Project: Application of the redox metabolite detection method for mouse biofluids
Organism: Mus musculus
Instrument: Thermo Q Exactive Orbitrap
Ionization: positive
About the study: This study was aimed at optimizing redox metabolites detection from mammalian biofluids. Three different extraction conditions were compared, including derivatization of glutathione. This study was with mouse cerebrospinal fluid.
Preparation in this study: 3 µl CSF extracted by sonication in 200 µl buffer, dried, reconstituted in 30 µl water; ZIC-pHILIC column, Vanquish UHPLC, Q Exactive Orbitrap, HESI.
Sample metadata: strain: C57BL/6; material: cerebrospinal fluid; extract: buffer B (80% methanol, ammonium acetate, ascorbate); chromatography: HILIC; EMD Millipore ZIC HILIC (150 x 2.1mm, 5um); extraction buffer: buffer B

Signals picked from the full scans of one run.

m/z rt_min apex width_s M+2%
213.185 11.80 1.7e4 13 -
224.979 11.84 8.8e4 20 -
239.922 11.84 6.6e4 20 -
641.149 11.84 6.6e4 15 -
218.975 11.84 6.2e4 18 -
183.965 11.84 3.8e4 15 -
526.431 11.84 3.6e4 109 -
74.099 11.84 3.5e4 9 -
157.122 11.84 3.0e4 18 -
179.064 11.84 2.9e4 46 -
236.985 11.84 2.6e4 18 -
74.060 11.84 2.6e4 20 -
217.941 11.84 2.5e4 15 -
212.164 11.84 2.2e4 9 -
123.080 11.84 2.1e4 15 -
185.154 11.84 2.1e4 15 -
127.050 11.84 2.0e4 13 -
203.143 11.84 1.6e4 22 -
278.269 11.84 1.6e4 9 -
260.001 11.88 8.7e4 18 -
240.956 11.88 7.1e4 18 -
244.023 11.88 6.1e4 18 -
284.869 11.88 5.1e4 18 -
180.894 11.88 4.6e4 20 -
613.158 11.88 4.5e4 13 -
221.008 11.88 4.4e4 15 -
222.911 11.88 4.1e4 18 -
160.120 11.88 3.2e4 39 -
199.930 11.88 3.1e4 15 -
340.267 11.88 3.0e4 26 -
127.075 11.88 2.7e4 77 -
225.196 11.88 2.6e4 11 -
317.149 11.88 2.5e4 18 -
251.046 11.88 2.3e4 44 -
512.415 11.88 2.3e4 13 -
107.070 11.88 2.1e4 18 -
181.122 11.88 2.1e4 18 -
87.044 11.88 1.7e4 11 -
577.413 11.88 1.7e4 13 -
118.050 11.88 1.7e4 9 -
141.139 11.88 1.7e4 13 -
204.913 11.91 7.4e4 18 -
223.945 11.91 6.8e4 18 -
202.997 11.91 4.8e4 18 -
198.896 11.91 3.3e4 20 -
153.127 11.91 2.9e4 11 -
278.861 11.91 2.8e4 9 -
319.879 11.91 2.8e4 9 -
332.999 11.91 2.6e4 13 -
238.180 11.91 2.3e4 22 -
258.967 11.91 2.0e4 9 -
306.851 11.91 2.0e4 9 -
238.888 11.95 4.9e4 20 -
125.038 11.95 4.3e4 85 -
168.123 11.95 3.6e4 112 -
150.027 11.95 3.3e4 61 -
758.219 11.95 3.2e4 31 -
253.179 11.95 2.8e4 79 -
101.060 11.95 2.5e4 18 -
122.071 11.95 1.9e4 18 -
304.299 11.98 3.9e4 68 -
185.092 11.98 2.8e4 11 -
180.110 11.98 2.6e4 50 -
166.046 11.98 2.6e4 48 -
240.096 11.98 2.3e4 11 -
186.185 11.98 2.3e4 26 -
211.169 11.98 2.2e4 42 -
175.112 11.98 1.9e4 18 -
185.117 11.98 1.7e4 9 -
220.182 12.02 2.6e4 18 -
172.141 12.02 2.2e4 18 -
180.159 12.02 2.0e4 9 -
156.102 12.02 1.9e4 9 -
111.055 12.02 1.8e4 22 -
122.060 12.02 1.6e4 13 -
146.165 12.06 2.3e4 24 -
154.086 12.06 2.2e4 13 -
159.149 12.06 2.1e4 24 -
185.154 12.06 2.0e4 11 -
332.005 12.06 1.8e4 9 -
180.087 12.09 4.7e4 74 -
274.040 12.09 3.0e4 9 -
128.071 12.09 2.8e4 44 -
180.044 12.09 2.1e4 15 -
113.071 12.09 1.8e4 11 -
297.057 12.13 4.6e4 24 -
120.044 12.13 3.3e4 114 -
380.336 12.13 2.3e4 9 -
278.012 12.13 2.2e4 15 -
539.163 12.13 2.1e4 9 -
222.112 12.13 1.9e4 20 -
226.159 12.17 3.2e4 70 -
190.050 12.17 2.9e4 9 -
111.117 12.17 2.9e4 9 -
332.999 12.17 2.4e4 13 -
256.030 12.17 2.4e4 11 -
127.112 12.17 2.2e4 9 -
138.055 12.17 2.2e4 20 -
250.051 12.17 2.1e4 18 -
183.138 12.17 1.8e4 11 -
521.381 12.20 3.8e4 68 -
350.326 12.20 3.7e4 59 -
327.252 12.20 3.5e4 46 -
205.155 12.20 2.7e4 15 -
107.070 12.20 2.6e4 74 -
147.076 12.20 2.4e4 20 -
251.046 12.20 2.3e4 33 -
244.190 12.20 2.3e4 13 -
115.123 12.20 2.1e4 31 -
154.948 12.20 2.1e4 9 -
230.175 12.20 2.0e4 9 -
476.321 12.20 2.0e4 11 -
381.061 12.20 1.9e4 11 -
359.079 12.24 4.4e4 13 -
140.959 12.24 2.8e4 57 -
223.064 12.24 2.6e4 59 -
218.895 12.24 2.5e4 20 -
236.113 12.24 2.2e4 22 -
239.128 12.24 2.2e4 18 -
220.925 12.24 2.2e4 9 -
361.365 12.24 2.1e4 22 -
181.122 12.24 2.0e4 28 -
225.196 12.24 2.0e4 22 -
212.164 12.24 2.0e4 20 -
257.967 12.24 1.8e4 11 -
143.048 12.24 1.7e4 11 -
292.908 12.24 1.7e4 11 -
434.140 12.28 4.9e4 13 -
244.933 12.28 3.6e4 136 -
685.202 12.28 2.7e4 20 -
708.487 12.28 2.6e4 20 -
217.950 12.28 2.6e4 28 -
317.149 12.28 2.6e4 11 -
170.118 12.28 2.4e4 31 -
417.039 12.28 2.3e4 15 -
332.005 12.28 2.2e4 11 -
375.223 12.28 2.1e4 11 -
75.094 12.28 1.9e4 13 -
445.119 12.31 2.5e4 35 -
570.456 12.31 2.3e4 66 -
512.415 12.31 2.3e4 26 -
118.068 12.31 2.1e4 18 -
177.112 12.31 1.8e4 11 -
431.384 12.31 1.7e4 26 -
194.154 12.31 1.6e4 9 -
297.960 12.35 3.3e4 24 -
131.086 12.35 3.0e4 31 -
117.102 12.39 2.4e4 53 -
203.007 12.39 2.2e4 18 -
274.944 12.39 2.1e4 11 -
123.080 12.39 2.0e4 18 -
200.201 12.39 1.6e4 9 -
304.937 12.39 1.6e4 20 -
291.252 12.39 1.5e4 9 -
124.041 12.42 3.5e4 24 -
493.349 12.42 3.4e4 35 -
172.097 12.42 2.7e4 46 -
122.096 12.42 2.7e4 61 -
488.300 12.42 2.4e4 44 -
612.180 12.42 2.4e4 13 -
468.389 12.42 2.4e4 31 -
197.154 12.42 2.4e4 37 -
277.179 12.42 2.0e4 11 -
305.268 12.42 1.9e4 11 -
400.254 12.42 1.9e4 22 -
432.238 12.42 1.9e4 13 -
158.118 12.46 2.6e4 70 -
183.149 12.46 2.4e4 31 -
183.138 12.46 2.4e4 13 -
186.912 12.46 2.3e4 37 -
116.002 12.46 2.2e4 11 -
74.060 12.46 2.2e4 31 -
171.959 12.46 1.6e4 9 -
109.101 12.50 2.5e4 20 -
185.117 12.50 2.5e4 11 -
165.068 12.50 2.4e4 9 -
156.102 12.50 2.1e4 15 -
251.070 12.50 1.9e4 13 -
298.187 12.53 9.3e4 24 -
166.064 12.53 3.0e4 55 -
322.910 12.53 2.8e4 42 -
280.104 12.53 2.7e4 46 -
230.140 12.53 2.6e4 13 -
160.120 12.53 2.3e4 26 -
180.044 12.53 2.3e4 9 -
226.097 12.53 2.1e4 24 -
215.164 12.53 1.9e4 18 -
220.925 12.53 1.8e4 15 -
195.974 12.57 4.3e4 133 -
173.154 12.57 3.2e4 142 -
190.050 12.57 2.2e4 22 -
405.299 12.57 2.1e4 11 -
111.117 12.57 1.7e4 11 -
180.110 12.61 3.2e4 39 -
340.267 12.61 2.7e4 15 -
101.060 12.61 2.7e4 31 -
168.138 12.61 2.5e4 33 -
422.337 12.61 2.0e4 18 -
280.983 12.61 2.0e4 13 -
182.024 12.61 1.9e4 11 -
580.322 12.61 1.6e4 11 -
129.066 12.61 1.6e4 13 -
164.128 12.64 8.1e4 35 -
203.223 12.64 6.0e4 185 -
261.121 12.64 3.4e4 74 -
169.097 12.64 3.4e4 28 -
166.107 12.64 3.2e4 55 -
242.914 12.64 3.0e4 81 -
125.107 12.64 2.7e4 20 -
170.117 12.64 2.5e4 24 -
170.129 12.64 2.0e4 13 -
457.158 12.64 2.0e4 11 -
72.081 12.64 1.9e4 11 -
197.008 12.68 4.5e4 143 -
327.077 12.68 3.5e4 134 -
421.321 12.68 2.5e4 37 -
124.112 12.68 2.4e4 9 -
175.112 12.68 2.4e4 24 -
380.336 12.68 2.2e4 18 -
336.310 12.68 2.2e4 11 -
123.080 12.68 2.1e4 13 -
278.268 12.68 2.1e4 22 -
127.087 12.68 2.0e4 22 -
260.912 12.71 3.8e4 97 -
758.219 12.71 3.2e4 39 -
261.946 12.71 2.9e4 31 -
266.914 12.71 2.6e4 31 -
166.046 12.71 2.6e4 37 -
186.185 12.71 2.5e4 48 -
185.154 12.71 2.4e4 46 -
268.190 12.71 2.1e4 9 -
150.027 12.71 2.1e4 9 -
220.133 12.71 2.0e4 18 -
292.908 12.71 2.0e4 20 -
280.162 12.71 1.8e4 11 -
250.038 12.75 3.9e4 18 -
211.169 12.75 2.5e4 55 -
556.440 12.75 1.8e4 9 -
131.086 12.79 3.5e4 53 -
218.895 12.79 2.5e4 33 -
159.065 12.79 2.4e4 15 -
252.123 12.79 2.3e4 22 -
220.182 12.79 2.1e4 35 -
212.164 12.79 1.9e4 28 -
304.936 12.82 2.9e4 13 -
111.117 12.82 1.9e4 13 -
133.097 12.86 5.6e4 20 -
372.065 12.86 3.5e4 46 -
210.196 12.86 2.9e4 48 -
222.112 12.86 2.3e4 20 -
181.122 12.86 2.0e4 9 -
759.220 12.86 2.0e4 20 -
127.112 12.86 1.9e4 13 -
230.175 12.86 1.9e4 18 -
118.068 12.86 1.8e4 11 -
194.154 12.86 1.7e4 11 -
362.211 12.90 2.8e4 18 -
132.102 12.90 2.7e4 59 -
332.999 12.90 2.5e4 9 -
123.080 12.90 2.4e4 37 -
261.946 12.90 2.4e4 33 -
96.957 12.93 6.4e4 375 -
220.919 12.93 4.1e4 120 -
137.984 12.93 4.1e4 147 -
118.050 12.93 2.5e4 11 -
217.950 12.93 2.4e4 28 -
197.154 12.93 2.3e4 42 -
327.252 12.93 2.2e4 9 -
278.268 12.93 2.0e4 15 -
180.159 12.93 2.0e4 31 -
116.071 12.97 6.7e4 24 -
139.050 12.97 6.2e4 22 -
268.893 12.97 5.4e4 114 -
203.955 12.97 4.8e4 261 -
268.104 12.97 3.2e4 66 -
223.063 12.97 3.2e4 22 -
449.366 12.97 2.9e4 35 -
128.071 12.97 2.7e4 35 -
166.107 12.97 2.6e4 20 -
708.487 12.97 2.6e4 18 -
116.107 12.97 2.5e4 11 -
127.087 12.97 2.4e4 18 -
196.105 12.97 2.3e4 35 -
312.167 12.97 2.3e4 20 -
460.269 12.97 2.3e4 13 -
157.122 12.97 2.2e4 22 -
234.149 12.97 2.1e4 22 -
220.925 12.97 2.0e4 11 -
127.050 12.97 2.0e4 9 -
75.093 12.97 2.0e4 15 -
336.105 12.97 1.8e4 13 -
156.102 12.97 1.7e4 9 -
612.181 13.01 3.8e4 35 -
251.070 13.01 2.4e4 9 -
201.160 13.01 2.4e4 11 -
164.136 13.01 1.8e4 20 -
280.983 13.01 1.7e4 18 -
159.149 13.04 2.7e4 31 -
236.113 13.04 2.6e4 13 -
273.960 13.04 2.4e4 26 -
292.908 13.04 2.4e4 13 -
111.055 13.04 2.3e4 44 -
115.123 13.04 1.9e4 9 -
183.102 13.04 1.9e4 15 -
465.376 13.08 3.6e4 13 -
117.139 13.08 2.5e4 24 -
188.129 13.08 2.3e4 9 -
539.162 13.08 1.8e4 9 -
472.339 13.08 1.6e4 22 -
111.117 13.15 2.1e4 11 -
190.050 13.15 2.0e4 9 -
304.936 13.15 2.0e4 20 -
317.149 13.15 1.9e4 13 -
686.199 13.15 1.7e4 11 -
351.937 13.19 2.9e4 61 -
127.075 13.19 2.4e4 18 -
186.185 13.19 2.3e4 35 -
180.110 13.19 2.3e4 28 -
127.112 13.19 2.0e4 18 -
189.148 13.19 1.9e4 20 -
422.337 13.19 1.7e4 15 -
120.972 13.23 7.2e4 237 -
144.102 13.23 3.1e4 33 -
138.055 13.23 3.0e4 22 -
468.389 13.23 2.9e4 42 -
156.102 13.23 2.3e4 26 -
550.217 13.23 2.1e4 18 -
251.046 13.23 2.1e4 9 -
215.164 13.23 1.7e4 13 -
493.350 13.26 3.1e4 20 -
250.051 13.26 2.6e4 11 -
169.086 13.26 2.5e4 15 -
160.181 13.26 2.2e4 18 -
400.886 13.26 2.0e4 9 -
237.169 13.26 1.9e4 15 -
364.136 13.26 1.8e4 9 -
117.102 13.26 1.8e4 9 -
120.089 13.26 1.7e4 9 -
252.123 13.26 1.6e4 9 -
230.140 13.30 2.2e4 39 -
247.226 13.30 2.0e4 11 -
177.112 13.30 1.9e4 11 -
230.175 13.30 1.7e4 18 -
106.086 13.34 2.5e4 24 -
457.158 13.34 2.5e4 9 -
212.164 13.34 2.3e4 11 -
122.096 13.34 2.2e4 22 -
445.119 13.34 2.1e4 13 -
72.081 13.34 2.1e4 35 -
240.096 13.34 1.9e4 9 -
79.021 13.34 1.8e4 9 -
189.135 13.37 5.3e4 22 -
218.895 13.37 3.2e4 24 -
415.042 13.37 3.1e4 76 -
465.376 13.37 2.8e4 18 -
336.310 13.37 2.1e4 9 -
163.112 13.37 2.0e4 11 -
304.899 13.37 2.0e4 15 -
118.068 13.37 1.9e4 13 -
220.925 13.37 1.8e4 9 -
181.122 13.37 1.6e4 13 -
274.994 13.41 2.9e4 72 -
250.051 13.41 1.6e4 9 -
125.038 13.44 3.9e4 42 -
122.060 13.44 2.2e4 37 -
254.175 13.44 1.9e4 11 -
123.117 13.48 4.3e4 18 -
128.071 13.48 2.6e4 26 -
190.050 13.48 2.5e4 18 -
74.060 13.48 2.5e4 44 -
220.182 13.48 2.4e4 24 -
488.300 13.48 2.3e4 39 -
344.892 13.48 2.0e4 9 -
305.268 13.48 2.0e4 15 -
180.087 13.52 2.7e4 15 -
153.127 13.52 2.5e4 37 -
236.113 13.52 2.2e4 26 -
332.005 13.52 2.2e4 13 -
147.076 13.52 2.0e4 18 -
117.102 13.52 1.9e4 9 -
124.112 13.52 1.7e4 13 -
74.094 13.55 2.8e4 11 -
225.196 13.55 2.6e4 53 -
394.352 13.55 2.5e4 13 -
185.117 13.55 2.5e4 72 -
120.024 13.55 2.3e4 9 -
464.143 13.55 2.3e4 48 -
300.201 13.55 2.1e4 13 -
100.039 13.55 1.8e4 13 -
139.050 13.59 6.1e4 39 -
493.349 13.59 3.2e4 81 -
234.149 13.59 2.9e4 196 -
160.120 13.59 2.7e4 42 -
202.069 13.59 2.7e4 22 -
109.101 13.59 2.6e4 31 -
685.202 13.59 2.5e4 35 -
170.165 13.59 2.2e4 13 -
362.211 13.59 2.1e4 22 -
111.117 13.59 2.1e4 9 -
175.112 13.59 2.1e4 24 -
